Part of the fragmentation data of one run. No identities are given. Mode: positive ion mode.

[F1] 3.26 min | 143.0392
> 60 %: 120.0236. 5–25 %: 79.0178, 88.0231, 97.0076, 102.0130. ≤ 5 %: 56.9651, 60.9579, 60.9867, 70.0126, 78.9969, 97.0282, 102.0217, 143.0402.

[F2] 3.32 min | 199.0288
> 60 %: 125.0025, 158.0029. 25–60 %: 106.9919, 176.0134. 5–25 %: 74.0964, 97.0075, 115.9641. ≤ 5 %: 78.9971, 100.0759, 128.9506, 130.0081, 133.9753, 134.9952, 135.0231, 135.9454, 146.9613, 148.0185.

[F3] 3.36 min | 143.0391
> 60 %: 120.0235. 25–60 %: 79.0178, 88.0231. 5–25 %: 97.0075, 102.0130. ≤ 5 %: 56.9651, 60.9579, 60.9868, 70.0126, 78.9970, 97.0283, 102.0217, 143.0399.

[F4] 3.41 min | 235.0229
> 60 %: 149.0121. 25–60 %: 107.9598, 131.0016, 164.9844, 193.9969, 211.9402, 212.0076. 5–25 %: 57.0704, 121.0942, 151.9495, 152.9980, 167.0224, 169.9608, 171.0087, 172.0285, 179.1068, 192.9795, 193.9300.

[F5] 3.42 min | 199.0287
> 60 %: 125.0025, 158.0028. 25–60 %: 106.9919, 176.0134. 5–25 %: 74.0964, 97.0075, 115.9643, 148.0184. ≤ 5 %: 78.9971, 100.0755, 126.9553, 128.9505, 130.0078, 133.9752, 135.0232, 146.9614, 158.9610, 174.9859.

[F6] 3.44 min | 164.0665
> 60 %: 100.0243. 25–60 %: 118.0348. 5–25 %: 82.0137, 105.0335, 115.0866, 121.9578, 123.0401, 123.9547, 141.0507, 149.0121. ≤ 5 %: 56.9651, 101.0252, 106.0368, 131.0015, 132.0497, 139.9686, 139.9821, 145.0077.

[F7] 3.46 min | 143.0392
> 60 %: 120.0236. 25–60 %: 79.0178, 88.0231. 5–25 %: 97.0076, 102.0130. ≤ 5 %: 56.9651, 60.9579, 60.9867, 70.0124, 78.9970, 97.0284, 102.0219, 143.0397.

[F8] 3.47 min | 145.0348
> 60 %: 121.9661, 122.0192. 5–25 %: 62.9292, 97.0076, 103.9555, 145.0351. ≤ 5 %: 60.0811, 81.0141, 84.0152, 93.0202, 95.0338, 104.0085, 104.0393, 112.0280, 120.0236, 121.0269.

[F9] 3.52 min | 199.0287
> 60 %: 125.0025, 158.0028. 25–60 %: 106.9919, 176.0133. 5–25 %: 74.0964, 97.0076, 115.9641. ≤ 5 %: 78.9971, 100.0755, 126.9550, 128.9506, 130.0078, 146.9612, 148.0184, 158.9613.

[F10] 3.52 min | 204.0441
> 60 %: 163.0178. 25–60 %: 145.0075, 181.0285. 5–25 %: 121.9578, 139.9818, 151.0181, 162.0309. ≤ 5 %: 81.0004, 97.0074, 125.0022, 133.0077, 135.0228, 135.0320, 139.9682, 186.0338, 204.0442.

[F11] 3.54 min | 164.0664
> 60 %: 100.0243. 25–60 %: 118.0349. 5–25 %: 82.0137, 105.0334, 115.0866, 121.9578, 123.0402, 123.9548, 141.0508, 149.0121. ≤ 5 %: 56.9652, 101.0251, 131.0014, 132.0493, 139.9686, 139.9822, 141.9654, 145.0076.

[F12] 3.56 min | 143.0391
> 60 %: 120.0235. 25–60 %: 79.0178, 88.0231. 5–25 %: 97.0076, 102.0130. ≤ 5 %: 56.9651, 60.9578, 60.9865, 70.0126, 78.9969, 97.0282, 143.0399.

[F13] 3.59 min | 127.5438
> 60 %: 84.0150, 93.0202. 5–25 %: 56.9651, 75.0097. ≤ 5 %: 62.0021, 66.0043, 74.9753, 96.0248, 107.0307, 112.9909, 116.0362.

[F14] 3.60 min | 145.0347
> 60 %: 121.9661, 122.0192. 5–25 %: 62.9292, 103.9555, 145.0352. ≤ 5 %: 81.0144, 97.0075, 104.0085, 104.0391, 120.0233, 121.0274.

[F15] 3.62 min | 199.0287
> 60 %: 125.0025, 158.0028. 25–60 %: 106.9919, 176.0134. 5–25 %: 74.0964, 97.0076, 115.9641, 148.0185. ≤ 5 %: 78.9971, 100.0756, 128.9509, 130.0081, 135.0228, 146.9615, 158.9613.

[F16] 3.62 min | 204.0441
> 60 %: 163.0177. 25–60 %: 145.0076, 181.0286. 5–25 %: 121.9579, 139.9817, 151.0180, 162.0309. ≤ 5 %: 81.0003, 97.0074, 125.0023, 133.0076, 135.0229, 137.0388, 139.9683, 186.0338, 204.0441.

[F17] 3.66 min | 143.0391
> 60 %: 120.0235. 25–60 %: 79.0178, 88.0231. 5–25 %: 56.9651, 97.0076, 102.0130. ≤ 5 %: 60.9579, 60.9867, 70.0126, 78.9970, 97.0283, 102.0217, 143.0400.

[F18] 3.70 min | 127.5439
> 60 %: 84.0149, 93.0202. 5–25 %: 56.9651, 75.0096. ≤ 5 %: 62.0020, 66.0044, 74.9753, 81.0699, 90.0149, 96.0246, 107.0309, 116.0361.

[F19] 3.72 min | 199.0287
> 60 %: 125.0025, 158.0028. 25–60 %: 106.9919, 176.0132. 5–25 %: 74.0964, 97.0076, 115.9642, 148.0184. ≤ 5 %: 78.9969, 100.0759, 128.9506, 130.0080, 133.9746, 134.9951, 135.9460, 146.9615, 158.9616, 174.9858.

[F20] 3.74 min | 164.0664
> 60 %: 100.0242. 25–60 %: 118.0348. 5–25 %: 82.0137, 105.0335, 115.0866, 121.9578, 123.0402, 123.9547, 141.0506. ≤ 5 %: 101.0252, 106.0367, 131.0016, 132.0494, 139.9685, 139.9821, 140.0295, 145.0077, 149.0119.

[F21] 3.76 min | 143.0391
> 60 %: 120.0235. 25–60 %: 79.0178, 88.0231. 5–25 %: 70.0126, 97.0076, 102.0129. ≤ 5 %: 56.9651, 60.9580, 60.9867, 78.9970, 97.0284, 102.0218, 143.0400.

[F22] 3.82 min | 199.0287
> 60 %: 125.0025, 158.0028. 25–60 %: 106.9919, 176.0134. 5–25 %: 74.0965, 97.0074, 115.9642, 148.0181. ≤ 5 %: 78.9971, 100.0754, 128.9505, 130.0080, 133.9749, 146.9610, 158.9617, 174.9872.

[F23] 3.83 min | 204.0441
> 60 %: 163.0176. 25–60 %: 145.0075, 181.0285. 5–25 %: 121.9578, 133.0075, 139.9817, 151.0183, 162.0307. ≤ 5 %: 125.0020, 135.0317, 139.9682, 161.0297, 186.0344, 204.0444.

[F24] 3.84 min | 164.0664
> 60 %: 100.0243. 25–60 %: 118.0349. 5–25 %: 82.0137, 105.0335, 115.0866, 121.9578, 123.0403, 123.9547, 149.0122. ≤ 5 %: 56.9651, 80.9314, 101.0252, 106.0368, 131.0014, 132.0493, 139.9822, 141.0507, 145.0076.

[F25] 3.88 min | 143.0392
> 60 %: 120.0236. 25–60 %: 79.0178, 88.0231. 5–25 %: 56.9651, 70.0126, 97.0076, 102.0130. ≤ 5 %: 60.9579, 60.9867, 78.9971, 97.0283, 102.0216, 143.0398.

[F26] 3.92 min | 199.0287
> 60 %: 125.0025, 158.0028. 25–60 %: 106.9919, 176.0134. 5–25 %: 74.0964, 97.0076, 115.9641, 148.0184. ≤ 5 %: 78.9971, 100.0755, 126.9553, 128.9507, 130.0079, 133.9750, 135.0234, 135.9453, 146.9612.

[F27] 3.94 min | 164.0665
> 60 %: 100.0242. 25–60 %: 118.0348. 5–25 %: 82.0137, 105.0334, 115.0865, 121.9578, 123.0401, 123.9548, 149.0122. ≤ 5 %: 56.9651, 58.9983, 101.0251, 106.0367, 131.0021, 139.9678, 139.9816, 140.0295, 141.0508.

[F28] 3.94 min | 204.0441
> 60 %: 163.0177. 25–60 %: 121.9578, 145.0075, 181.0287. 5–25 %: 133.0075, 139.9818, 151.0182, 162.0308. ≤ 5 %: 81.0004, 97.0077, 125.0024, 135.0228, 135.0319, 137.0387, 139.9682, 186.0343, 204.0444.

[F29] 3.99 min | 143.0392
> 60 %: 120.0235. 25–60 %: 79.0178, 88.0231. 5–25 %: 56.9651, 70.0126, 97.0075, 102.0130. ≤ 5 %: 60.9578, 60.9867, 78.9970, 97.0284, 143.0398.

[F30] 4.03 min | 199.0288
> 60 %: 125.0025, 158.0029. 25–60 %: 106.9919, 176.0134. 5–25 %: 74.0964, 97.0076, 115.9641, 148.0186. ≤ 5 %: 78.9971, 100.0759, 126.9552, 128.9508, 130.0080, 133.9746, 146.9613, 158.9612.

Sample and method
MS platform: Q Exactive
Study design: Fecal samples from 101 individuals of 25 zoo mammal species were profiled by untargeted LC-MS/MS, together with digested food samples and blanks. The study asks whether differences in gut microbiome composition between host species translate into differences in metabolome, and how host phylogeny, diet and gut morphology relate to it.
Method: LC-MS/MS, Q Exactive, DDA
Run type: blank
Data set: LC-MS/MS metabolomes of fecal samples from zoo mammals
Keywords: Feces
Accession: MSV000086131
